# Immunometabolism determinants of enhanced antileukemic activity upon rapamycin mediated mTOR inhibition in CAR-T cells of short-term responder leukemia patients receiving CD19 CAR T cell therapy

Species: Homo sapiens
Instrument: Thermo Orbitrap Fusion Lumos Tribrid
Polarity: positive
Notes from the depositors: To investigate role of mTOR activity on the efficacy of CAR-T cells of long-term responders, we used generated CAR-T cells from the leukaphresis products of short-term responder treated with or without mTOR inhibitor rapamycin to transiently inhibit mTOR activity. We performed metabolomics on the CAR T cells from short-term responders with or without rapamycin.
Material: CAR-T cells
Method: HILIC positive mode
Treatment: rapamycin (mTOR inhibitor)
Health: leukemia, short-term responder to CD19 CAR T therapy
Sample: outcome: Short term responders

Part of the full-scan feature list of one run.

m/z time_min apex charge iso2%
147.9774 5.68 1.7e5 - -
242.2843 5.68 1.6e5 - -
241.9923 5.68 1.6e5 - -
137.0520 5.69 1.0e6 - -
712.5275 5.69 7.6e5 1 -
239.9943 5.69 2.9e5 - -
732.5879 5.69 2.1e5 - -
354.3370 5.69 1.2e5 - -
473.2646 5.69 1.2e5 - -
84.5092 5.70 8.5e5 - -
84.5108 5.70 4.6e5 - -
728.5579 5.70 4.1e5 - -
84.6206 5.70 3.4e5 - -
84.6223 5.70 1.7e5 - -
218.1541 5.70 1.4e5 - -
696.4968 5.72 2.2e5 - -
730.5386 5.72 1.7e5 - -
781.5941 5.72 1.5e5 - -
445.1196 5.72 1.2e5 - -
178.1226 5.72 1.1e5 - -
141.1022 5.73 1.2e5 - -
184.1081 5.73 1.1e5 - -
82.0525 5.73 1.1e5 - -
184.0734 5.74 6.9e5 - -
730.5741 5.74 4.4e5 1 -
200.2373 5.74 2.1e5 - -
157.1336 5.74 1.5e5 - -
143.0816 5.74 1.3e5 - -
165.1022 5.74 1.1e5 - -
651.5351 5.75 1.7e5 - -
94.0651 5.75 1.3e5 - -
127.0731 5.76 1.4e5 - -
195.1378 5.76 1.1e5 - -
81.0447 5.77 9.0e5 - -
75.0997 5.77 6.8e5 - -
714.5408 5.77 1.5e5 - -
745.5930 5.77 1.4e5 - -
270.2428 5.77 1.4e5 - -
153.1386 5.77 1.3e5 - -
152.1070 5.78 1.5e5 - -
731.6085 5.78 1.4e5 - -
150.1125 5.78 1.2e5 - -
729.5623 5.79 2.6e5 - -
570.4573 5.79 1.1e5 - -
727.5464 5.80 3.0e5 - -
268.9233 5.80 2.8e5 - -
168.1132 5.80 1.1e5 - -
791.5413 5.83 2.4e5 - -
432.2806 5.83 1.3e5 - -
272.1857 5.84 2.0e5 - -
136.1121 5.84 1.7e5 - -
181.1700 5.84 1.1e5 - -
796.5834 5.84 1.0e6 1 -
92.0369 5.84 3.9e5 - -
336.2022 5.84 1.6e5 - -
106.0652 5.84 1.3e5 - -
270.2794 5.84 1.1e5 - -
790.5373 5.85 4.3e5 - -
496.4207 5.85 1.3e5 - -
110.0600 5.87 1.3e5 - -
237.1123 5.87 1.3e5 - -
627.5348 5.88 8.2e5 - -
798.5942 5.88 2.0e5 - -
218.1540 5.88 1.6e5 - -
146.9871 5.88 1.4e5 - -
224.1282 5.88 1.1e5 - -
75.0997 5.89 8.1e5 - -
795.5721 5.89 7.2e5 - -
100.0756 5.89 6.7e5 - -
756.5518 5.89 2.3e5 - -
85.3947 5.89 1.7e5 - -
681.4841 5.89 1.6e5 - -
293.1750 5.89 1.1e5 - -
121.9661 5.90 1.2e6 - -
766.5373 5.90 9.6e5 1 -
101.1073 5.90 6.0e5 - -
84.0637 5.90 1.7e5 - -
180.1019 5.90 1.5e5 - -
610.1840 5.90 1.2e5 - -
780.5519 5.90 1.1e5 - -
138.0913 5.91 5.9e5 - -
737.5786 5.91 3.7e5 - -
628.5383 5.91 3.7e5 - -
144.9885 5.91 3.2e5 - -
266.9251 5.91 2.8e5 - -
230.2480 5.91 1.9e5 - -
258.2064 5.91 1.6e5 - -
98.9841 5.91 1.5e5 - -
153.0910 5.91 1.5e5 - -
293.2227 5.91 1.3e5 - -
194.1176 5.91 1.3e5 - -
625.5191 5.91 1.2e5 - -
297.0826 5.92 1.3e5 - -
284.3313 5.93 1.4e5 - -
794.5680 5.94 1.4e6 - -
81.6201 5.94 2.4e5 - -
107.0603 5.94 1.8e5 - -
81.7301 5.94 1.7e5 - -
81.6185 5.95 4.3e5 - -
707.5764 5.95 1.5e5 - -
155.1066 5.95 1.2e5 - -
178.2881 5.96 2.6e5 - -
195.1379 5.96 1.1e5 - -
100.0756 5.97 6.8e5 - -
561.5241 5.97 1.8e5 - -
653.5497 5.97 1.1e5 - -
202.2165 5.98 9.8e5 - -
706.5747 5.98 2.6e5 - -
119.0855 5.98 1.6e5 - -
392.2283 5.98 1.2e5 - -
131.1624 5.99 2.5e5 - -
128.1070 5.99 1.6e5 - -
336.2019 5.99 1.5e5 - -
153.1386 5.99 1.4e5 - -
700.5274 6.00 2.4e5 - -
109.0648 6.00 1.4e5 - -
703.5450 6.01 5.7e5 - -
690.5430 6.01 3.2e5 - -
754.5371 6.01 2.7e5 - -
238.1915 6.01 1.3e5 - -
98.0601 6.01 1.1e5 - -
100.0756 6.02 6.9e5 - -
764.5220 6.02 5.0e5 1 -
144.9902 6.02 2.2e5 - -
209.1536 6.02 1.6e5 - -
704.5219 6.02 1.1e5 - -
554.1758 6.03 1.8e5 - -
211.1805 6.03 1.2e5 - -
668.4651 6.04 2.8e5 - -
165.1386 6.04 2.3e5 - -
394.3527 6.04 1.5e5 - -
96.0444 6.04 1.2e5 - -
693.5619 6.04 3.7e5 - -
87.0634 6.04 1.4e5 - -
75.0934 6.04 1.2e5 - -
152.0706 6.04 1.1e5 - -
90.0549 6.05 7.1e5 - -
101.1073 6.07 5.0e5 - -
512.4154 6.07 1.2e5 - -
102.0662 6.07 1.2e5 - -
669.4684 6.07 1.5e5 - -
599.5036 6.07 1.3e5 - -
118.1226 6.08 4.7e5 - -
268.9984 6.08 1.6e5 - -
136.0617 6.09 7.4e5 - -
85.0760 6.09 5.9e5 - -
123.0997 6.09 4.6e5 - -
102.1309 6.09 1.7e5 - -
137.0458 6.10 1.1e6 - -
692.5585 6.10 8.4e5 - -
97.0760 6.10 6.5e5 - -
139.0754 6.10 1.4e5 - -
75.0997 6.11 7.1e5 - -
740.5223 6.11 6.2e5 1 -
100.0756 6.12 7.9e5 - -
136.0617 6.12 7.0e5 - -
264.1014 6.12 5.0e5 1 -
772.5819 6.14 5.4e5 - -
399.2508 6.14 2.7e5 - -
165.9830 6.15 1.3e5 - -
334.1862 6.15 1.2e5 - -
333.3348 6.15 1.2e5 - -
208.1446 6.15 1.1e5 - -
707.5412 6.17 9.9e5 - -
629.5498 6.17 2.3e5 - -
79.0416 6.17 1.6e5 - -
186.9935 6.17 1.5e5 - -
429.0889 6.17 1.3e5 - -
674.5113 6.17 1.2e5 - -
293.2226 6.17 1.2e5 - -
688.5260 6.17 1.1e5 - -
771.5718 6.18 1.0e6 - -
75.0997 6.18 7.6e5 - -
773.5864 6.18 2.9e5 - -
531.4076 6.18 1.5e5 - -
678.5425 6.18 1.2e5 - -
139.1230 6.19 7.1e5 - -
100.0757 6.19 6.9e5 - -
97.0396 6.19 2.2e5 - -
102.1312 6.19 1.9e5 - -
169.0859 6.19 1.7e5 - -
90.0549 6.20 7.8e5 - -
708.5443 6.20 2.8e5 - -
702.2135 6.21 1.2e5 - -
74.0983 6.22 3.3e5 - -
676.5269 6.22 1.8e5 1 -
72.0444 6.23 1.3e5 - -
105.0698 6.24 1.3e5 - -
99.0441 6.24 1.3e5 - -
177.1387 6.25 4.8e5 - -
102.1318 6.25 2.7e5 - -
318.1912 6.25 1.4e5 - -
90.0549 6.26 7.7e5 - -
100.0756 6.26 6.1e5 - -
128.0817 6.26 1.3e5 - -
210.1601 6.27 2.6e5 - -
193.1223 6.27 1.2e5 - -
75.0998 6.27 6.8e5 - -
268.9985 6.27 1.4e5 - -
664.5276 6.28 1.3e6 - -
